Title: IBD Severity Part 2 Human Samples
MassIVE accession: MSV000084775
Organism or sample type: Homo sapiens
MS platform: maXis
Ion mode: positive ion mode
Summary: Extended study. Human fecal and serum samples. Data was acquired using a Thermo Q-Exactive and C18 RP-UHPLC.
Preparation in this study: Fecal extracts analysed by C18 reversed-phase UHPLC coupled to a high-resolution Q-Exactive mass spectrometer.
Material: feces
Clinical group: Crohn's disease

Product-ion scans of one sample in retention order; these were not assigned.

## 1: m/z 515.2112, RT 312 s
142.9388  67, 181.0208  4,
224.9371  4, 395.2567  100,
396.2590  27, 397.2551  4,
416.1179  4, 435.2406  4,
482.2952  4

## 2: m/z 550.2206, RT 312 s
411.2171  31, 412.2280  14,
429.2295  20, 430.2331  11,
447.2422  79, 448.2510  15,
509.1837  49, 510.1940  17,
527.1982  100, 528.1995  27,
529.2070  11, 545.2092  43,
546.2112  14, 547.2149  12

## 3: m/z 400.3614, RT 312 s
236.8867  3, 270.3329  4,
384.7080  3, 398.3387  14,
400.3587  100

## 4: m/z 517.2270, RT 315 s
142.9387  100, 144.9325  7,
160.9478  9, 339.7888  5,
395.2607  12, 419.2564  7,
437.2661  5, 514.3779  5

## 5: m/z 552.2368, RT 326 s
201.1637  12, 395.2254  59,
396.2250  17, 413.2357  69,
414.2399  22, 415.2337  10,
431.2473  32, 449.2565  12,
493.1933  100, 494.1963  24,
511.2029  94, 512.2044  22,
529.2128  51, 530.2152  10

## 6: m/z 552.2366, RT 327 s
395.2256  71, 396.2267  12,
413.2368  92, 414.2374  33,
431.2468  28, 449.2561  9,
493.1939  93, 494.1947  14,
511.2037  100, 512.2067  21,
513.2037  10, 529.2131  65,
530.2167  25, 547.2236  18

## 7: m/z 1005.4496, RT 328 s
262.8849  6, 357.2822  4,
397.2692  7, 398.2804  3,
631.1501  100, 632.1559  31,
633.1527  13, 634.1534  5,
637.1678  5, 649.1597  4,
885.4369  4, 893.4953  4

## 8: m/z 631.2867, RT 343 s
180.1020  11, 303.1732  8,
329.1199  32, 347.1277  74,
348.1306  18, 359.1303  9,
365.1378  83, 366.1438  10,
452.1851  18, 506.1973  26,
507.2019  8, 508.2138  38,
509.2233  9, 631.2791  100

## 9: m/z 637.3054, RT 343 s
180.1037  12, 224.0649  31,
313.1502  25, 333.1112  10,
335.1340  100, 336.1376  11,
345.1457  9, 347.1349  47,
348.1407  12, 365.1442  9,
387.1304  46, 512.2061  14,
617.2952  31, 637.2996  67

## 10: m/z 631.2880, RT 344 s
180.1031  14, 329.1179  47,
330.1248  13, 341.1231  10,
347.1276  86, 348.1309  16,
359.1251  12, 365.1399  71,
366.1400  12, 452.1871  15,
506.1948  17, 508.2116  38,
509.2160  14, 631.2792  100

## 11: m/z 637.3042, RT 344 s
180.1014  9, 224.0643  30,
313.1543  19, 314.1525  10,
335.1336  100, 336.1363  11,
347.1329  28, 348.1360  17,
387.1292  20, 389.1529  10,
492.2037  15, 512.2192  19,
513.2166  7, 617.2897  30

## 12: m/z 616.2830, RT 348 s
136.9207  23, 177.9491  22,
195.9594  21, 254.9821  13,
313.1511  21, 395.2249  54,
396.2311  14, 413.2375  100,
431.2445  34, 493.1911  82,
494.1967  17, 511.2033  29,
512.2194  14, 540.0059  20

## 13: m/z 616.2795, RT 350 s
136.9200  54, 154.9305  32,
213.9699  27, 313.1501  20,
395.2240  64, 413.2355  100,
414.2451  39, 431.2449  45,
477.9901  24, 493.1937  69,
494.1943  49, 495.1968  20,
511.2034  63, 540.0035  50

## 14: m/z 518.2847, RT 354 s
142.9394  5, 395.2265  16,
413.2363  47, 414.2379  10,
429.2265  6, 431.2486  90,
432.2533  29, 449.2589  100,
450.2619  24, 467.2678  40,
468.2767  8, 477.2548  12,
495.2613  10, 496.2651  6

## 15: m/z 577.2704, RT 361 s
349.0607  7, 397.2420  31,
398.2478  6, 415.2527  63,
416.2554  11, 433.2632  31,
434.2654  9, 495.2076  82,
496.2093  22, 497.2109  11,
513.2192  100, 514.2218  25,
515.2207  9, 531.2294  6

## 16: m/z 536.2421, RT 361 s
109.1016  14, 136.9210  18,
397.2417  80, 398.2488  14,
415.2523  100, 416.2578  26,
433.2629  66, 434.2599  16,
451.2726  30, 452.2788  16,
495.2115  74, 496.2147  23,
513.2169  50, 514.2236  15

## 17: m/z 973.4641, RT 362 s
256.8648  3, 262.8885  4,
274.8811  6, 292.8902  10,
381.2734  3, 615.1609  22,
617.1525  5, 621.1744  10,
633.1684  100, 634.1734  24,
635.1735  16, 636.1582  5

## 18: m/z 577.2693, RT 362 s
136.9206  8, 397.2427  33,
398.2474  10, 415.2522  62,
416.2559  18, 433.2605  38,
434.2689  7, 495.2090  93,
496.2130  26, 497.2112  11,
513.2178  100, 514.2216  24,
515.2265  8, 531.2321  7

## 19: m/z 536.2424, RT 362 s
135.1175  9, 136.9209  13,
149.1330  11, 163.1493  9,
397.2404  57, 398.2432  13,
415.2511  100, 416.2573  11,
433.2641  43, 451.2738  10,
495.2062  41, 496.2095  8,
513.2169  33, 514.2217  8

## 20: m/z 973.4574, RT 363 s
142.9382  5, 262.8882  14,
274.8792  9, 276.8778  6,
292.8927  12, 615.1575  33,
616.1581  12, 621.1735  11,
633.1694  100, 634.1707  38,
635.1633  20, 636.1676  6,
637.1653  5, 661.7844  8

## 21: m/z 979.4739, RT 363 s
164.9224  6, 262.8885  100,
264.8817  13, 276.8839  6,
621.1763  22, 622.0352  6,
634.1762  5, 635.1720  13,
636.1649  6

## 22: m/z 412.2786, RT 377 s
121.1022  7, 135.1158  5,
149.1336  15, 165.0925  6,
175.1156  6, 175.1481  8,
215.1766  6, 243.2123  5,
249.1843  8, 257.2231  6,
261.1819  6, 357.2799  100,
358.2836  24, 395.2205  9

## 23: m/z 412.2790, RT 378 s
135.1182  8, 147.1187  13,
161.1310  11, 181.1225  10,
221.1525  17, 247.1697  11,
275.1956  12, 341.2526  9,
357.2774  100, 358.2796  18,
363.1004  10, 393.9132  9,
395.2304  14, 397.3061  23

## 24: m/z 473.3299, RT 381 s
80.9474  7, 119.0850  9,
136.9203  6, 250.1802  5,
397.3069  6, 429.2317  7,
447.2395  9, 473.3239  100

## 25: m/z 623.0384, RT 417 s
331.9537  9, 351.9613  8,
353.9565  7, 393.9709  19,
413.9795  10, 415.9731  7,
455.9911  14, 457.9817  9,
475.9943  23, 477.9902  32,
540.0063  90, 541.0126  9,
558.0165  25, 623.0314  100

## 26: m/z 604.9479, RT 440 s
83.0852  13, 135.1172  9,
149.1331  16, 249.1883  13,
263.1970  7, 323.2762  5,
341.2851  8, 342.2859  8,
357.2773  20, 359.2947  100,
360.2977  25, 397.2384  9,
415.2529  16, 433.2621  19

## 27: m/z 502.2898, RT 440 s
397.2416  24, 398.2470  6,
415.2524  53, 416.2555  15,
417.2552  4, 433.2630  62,
434.2680  20, 435.2722  4,
451.2729  100, 452.2777  26,
453.2752  5

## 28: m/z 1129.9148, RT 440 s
341.2871  6, 359.2944  100,
360.2980  22, 361.2989  4,
735.5903  7, 753.6047  11,
754.6081  4

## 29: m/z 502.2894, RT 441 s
124.0391  4, 397.2429  31,
398.2435  7, 415.2518  66,
416.2542  17, 417.2532  7,
433.2625  72, 434.2664  26,
435.2680  5, 451.2719  100,
452.2784  32, 453.2745  4

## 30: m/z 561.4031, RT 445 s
80.9471  8, 292.8721  5,
383.2108  5, 561.3972  100

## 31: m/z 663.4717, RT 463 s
114.0528  5, 230.8577  5,
663.4639  100

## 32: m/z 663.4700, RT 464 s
350.9036  6, 460.8672  6,
551.3541  5, 592.3508  4,
663.4635  100

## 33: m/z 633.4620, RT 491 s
193.0861  4, 220.9426  4,
459.0566  4, 474.7849  4,
484.1457  4, 633.4550  100

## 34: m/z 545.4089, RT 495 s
200.9548  5, 545.4040  100

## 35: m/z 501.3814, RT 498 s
498.3650  5, 501.3762  100

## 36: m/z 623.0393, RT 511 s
269.9985  4, 291.9345  5,
351.9552  5, 393.9731  12,
413.9811  6, 415.9736  9,
455.9897  11, 475.9919  11,
477.9876  26, 540.0068  73,
541.0062  7, 558.0152  28,
623.0330  100

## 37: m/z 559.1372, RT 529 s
132.9891  3, 223.0677  2,
281.0504  3, 358.0635  2,
473.6617  2, 559.1318  100

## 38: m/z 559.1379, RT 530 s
73.0473  2, 96.9216  2,
184.8916  2, 223.0581  2,
225.0699  2, 311.1474  2,
358.0652  2, 543.3248  2,
559.1330  100

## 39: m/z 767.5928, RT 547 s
215.1792  6, 247.1702  5,
309.2605  4, 355.2640  17,
357.2787  100, 358.2826  24,
359.2771  3, 373.2626  3,
729.5527  6

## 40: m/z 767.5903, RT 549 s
80.9499  6, 102.0757  5,
181.1257  7, 226.9479  7,
310.2614  6, 339.2702  11,
355.2632  21, 356.2704  9,
357.2790  100, 358.2797  38,
359.2830  8, 373.2748  7,
714.5560  6, 729.5491  14

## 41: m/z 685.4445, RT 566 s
284.8191  4, 345.7675  3,
394.9519  3, 685.4365  100

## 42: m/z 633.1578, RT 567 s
223.0633  2, 224.0620  2,
225.0625  2, 355.0747  2,
357.0686  4, 358.0672  3,
633.1497  100

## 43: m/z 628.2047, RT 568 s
73.0462  17, 223.0620  48,
225.0421  12, 266.9973  16,
281.0506  12, 285.0095  42,
299.0598  24, 300.0673  11,
355.0714  100, 356.0732  48,
359.0267  13, 371.1032  24,
372.1043  16, 373.0935  12

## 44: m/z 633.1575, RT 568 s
73.0472  1, 90.9787  1,
111.0439  1, 223.0630  1,
224.0628  1, 225.0445  1,
287.0084  1, 301.0616  1,
355.0696  2, 356.0748  2,
357.0685  5, 358.0775  1,
361.0220  2, 633.1504  100

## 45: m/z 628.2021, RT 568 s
73.0465  17, 223.0634  56,
266.9969  16, 281.0479  15,
285.0111  23, 299.0622  40,
300.0620  17, 301.0613  15,
355.0691  100, 356.0697  29,
357.0719  16, 359.0332  17,
371.1013  24, 372.1018  15

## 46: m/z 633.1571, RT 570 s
158.9670  1, 184.8881  1,
283.0559  1, 285.0068  1,
287.0060  1, 299.0631  1,
300.0602  1, 355.0773  1,
356.0708  2, 357.0668  4,
358.0700  2, 361.0233  1,
631.3724  1, 633.1498  100

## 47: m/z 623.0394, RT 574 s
289.9441  6, 331.9494  4,
354.9427  5, 393.9694  16,
413.9757  5, 415.9776  9,
455.9899  8, 475.9959  11,
477.9899  22, 478.9969  6,
540.0076  77, 541.0122  15,
558.0176  18, 623.0327  100

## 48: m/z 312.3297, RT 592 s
72.0791  3, 74.0581  5,
83.0866  4, 88.0767  19,
97.0642  6, 100.0770  4,
102.0918  11, 109.0985  4,
116.1072  17, 121.1022  5,
135.1214  8, 165.0873  3,
172.1677  4, 312.3263  100

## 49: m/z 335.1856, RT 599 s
69.0697  74, 81.0695  53,
83.0851  100, 93.0696  75,
95.0850  67, 97.0647  73,
97.1011  75, 100.0752  50,
107.0854  69, 109.1004  51,
111.0801  45, 114.0906  36,
121.1008  67, 135.1161  44

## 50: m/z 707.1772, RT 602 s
80.9501  3, 181.0807  2,
209.0794  2, 284.8243  2,
332.9655  2, 342.7700  2,
355.0732  2, 356.0642  3,
359.0291  2, 372.1011  2,
431.0891  2, 488.8856  2,
551.3320  2, 707.1692  100

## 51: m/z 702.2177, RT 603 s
73.0468  14, 223.0630  26,
225.0458  13, 281.0492  12,
285.0097  16, 297.0807  11,
299.0630  32, 300.0618  13,
355.0682  100, 356.0690  33,
357.0652  12, 359.0287  29,
371.0967  13, 429.0884  23

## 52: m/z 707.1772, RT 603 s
223.0646  2, 225.0471  1,
281.0571  1, 297.0851  1,
299.0652  1, 342.0195  1,
355.0648  1, 356.0690  2,
357.0687  2, 361.0226  1,
371.1009  1, 373.0978  1,
431.0881  1, 707.1687  100

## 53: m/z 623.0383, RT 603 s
284.8154  5, 289.9438  4,
331.9480  6, 393.9683  12,
413.9825  4, 455.9872  12,
457.9834  6, 475.9962  10,
477.9897  19, 540.0064  70,
541.0051  6, 558.0206  15,
559.0179  7, 623.0313  100

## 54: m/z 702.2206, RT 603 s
223.0646  46, 281.0486  14,
285.0081  22, 297.0852  13,
299.0623  38, 300.0671  13,
341.0172  14, 355.0710  100,
356.0714  26, 357.0699  20,
359.0302  34, 371.0995  37,
429.0871  47, 430.0928  19

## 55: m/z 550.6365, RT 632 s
80.9473  100, 90.9788  41,
107.9656  44, 209.0797  28,
237.0423  31, 351.1849  40,
421.1863  27

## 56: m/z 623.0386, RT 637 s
248.9751  5, 254.9243  4,
331.9549  7, 393.9725  15,
413.9740  5, 415.9672  12,
455.9862  9, 475.9952  13,
477.9908  31, 478.9966  6,
540.0073  79, 541.0110  9,
558.0174  18, 623.0294  100

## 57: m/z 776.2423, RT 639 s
223.0651  35, 223.0926  14,
281.0517  20, 298.0853  16,
355.0695  100, 356.0715  21,
357.0690  21, 359.0260  14,
371.0996  41, 372.1065  30,
429.0887  21, 430.0821  23,
445.1294  16, 503.1213  14

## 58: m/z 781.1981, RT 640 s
281.0537  4, 285.0066  2,
297.0827  4, 299.0619  3,
300.0621  4, 355.0708  13,
356.0707  8, 357.0722  9,
359.0309  3, 371.1043  5,
372.1001  5, 373.0957  5,
430.0957  4, 781.1895  100

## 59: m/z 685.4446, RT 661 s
90.9764  80, 216.9257  100,
218.9231  61, 226.9537  71,
302.1463  52, 471.2150  82,
472.2425  53

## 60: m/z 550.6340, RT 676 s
90.9766  6, 107.9664  7,
123.0419  9, 142.9380  8,
182.9633  5, 184.8905  5,
205.0861  6, 209.0881  5,
547.3430  5, 550.6282  100

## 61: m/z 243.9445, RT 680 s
73.9534  6, 107.0579  15,
115.9636  6, 124.0865  100,
133.9743  8, 148.0881  22,
165.1157  5

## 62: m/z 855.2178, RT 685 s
216.9208  13, 218.9191  5,
224.0639  6, 226.9519  9,
299.0587  7, 355.0723  11,
357.0683  8, 359.0323  6,
371.0986  6, 430.0914  5,
431.0822  6, 445.1100  5,
447.1191  7, 855.2069  100

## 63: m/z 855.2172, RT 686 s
226.9499  8, 355.0700  19,
356.0704  8, 357.0726  12,
360.0259  6, 371.0981  7,
372.0991  15, 373.1034  8,
374.0966  10, 429.0908  10,
430.0947  9, 431.0839  6,
446.1164  6, 855.2087  100

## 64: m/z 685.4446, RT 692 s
80.9487  8, 90.9767  6,
123.0401  6, 148.9816  5,
216.9203  20, 218.9194  5,
226.9544  10, 252.8764  6,
278.0140  6, 381.1814  6,
685.4365  100

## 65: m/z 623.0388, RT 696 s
148.9821  11, 158.9627  17,
216.9244  24, 218.9161  11,
226.9499  20, 289.9344  9,
369.1535  9, 393.9699  16,
413.9801  13, 477.9937  35,
495.9904  9, 540.0091  83,
558.0107  24, 623.0328  100

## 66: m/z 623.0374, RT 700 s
90.9757  20, 123.0420  13,
158.9638  14, 216.9250  18,
289.9456  12, 393.9673  17,
413.9753  16, 455.9889  18,
475.9909  19, 477.9854  26,
540.0047  91, 541.0099  16,
558.0212  25, 623.0314  100

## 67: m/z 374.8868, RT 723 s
64.9792  10, 80.9481  80,
82.9439  23, 90.9762  100,
107.0870  9, 109.1014  11,
132.9868  12, 158.9633  12,
170.9649  9, 172.9803  13,
315.1513  9, 315.1920  13,
373.1835  10, 373.2375  16

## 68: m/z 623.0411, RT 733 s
90.9743  28, 158.9671  33,
216.9213  56, 226.9522  78,
352.8987  16, 373.9672  17,
393.9767  26, 415.9640  14,
457.9892  17, 475.9962  20,
477.9897  64, 540.0048  100,
541.0099  15, 558.0117  21

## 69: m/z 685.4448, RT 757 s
90.9746  5, 158.9632  7,
216.9238  22, 218.9190  10,
226.9528  28, 309.1286  5,
311.1454  5, 416.9980  6,
682.2609  6, 683.4349  5,
685.4382  100

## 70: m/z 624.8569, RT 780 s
90.9761  5, 158.9617  3,
216.9224  14, 218.9249  4,
226.9532  13, 393.9697  5,
475.9989  4, 477.9937  4,
540.0081  16, 622.0290  100,
623.0310  18

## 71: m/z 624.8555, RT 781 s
80.9473  3, 90.9747  3,
158.9630  4, 200.9534  3,
216.9224  8, 226.9517  8,
477.9911  6, 540.0051  11,
558.0143  6, 622.0303  100,
623.0330  24

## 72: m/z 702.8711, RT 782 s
90.9749  5, 148.9811  7,
158.9646  35, 216.9225  30,
218.9197  7, 226.9514  100,
227.9593  6, 274.8870  5,
294.9373  14, 296.8598  8,
362.9251  15, 396.8900  5,
430.9187  7, 671.3817  5

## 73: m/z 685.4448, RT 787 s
82.9438  3, 108.0891  3,
158.9660  6, 216.9233  32,
218.9208  14, 226.9525  32,
274.8822  3, 291.9008  4,
294.9346  5, 352.9017  6,
420.8889  3, 685.4396  100

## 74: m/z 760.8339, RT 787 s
158.9636  24, 200.9525  5,
216.9214  47, 218.9198  14,
226.9517  100, 228.9545  6,
336.9243  6, 352.8995  41,
354.8924  7, 362.9258  20,
420.8872  22, 422.8791  6,
430.9164  10, 488.8825  13

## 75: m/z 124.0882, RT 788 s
62.9291  7, 65.0383  5,
77.0391  31, 79.0543  37,
80.0498  11, 92.0499  12,
94.0665  6, 95.0487  7,
105.0481  8, 106.0643  100,
107.0721  46, 120.0805  41,
121.0874  40, 122.0965  39

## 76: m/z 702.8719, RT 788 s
90.9760  7, 158.9633  18,
200.9554  6, 226.9512  100,
294.9367  10, 362.9256  24,
430.9156  8

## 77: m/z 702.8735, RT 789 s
90.9761  4, 158.9640  13,
226.9511  100, 227.9566  3,
294.9381  11, 362.9277  20,
430.9144  9

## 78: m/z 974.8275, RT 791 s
158.9657  24, 226.9512  90,
294.9332  8, 336.9226  6,
362.9242  45, 420.8864  6,
430.9138  100, 431.9187  6,
498.9003  37, 500.8980  6,
566.8914  47, 634.8680  25,
702.8614  33, 770.8589  9
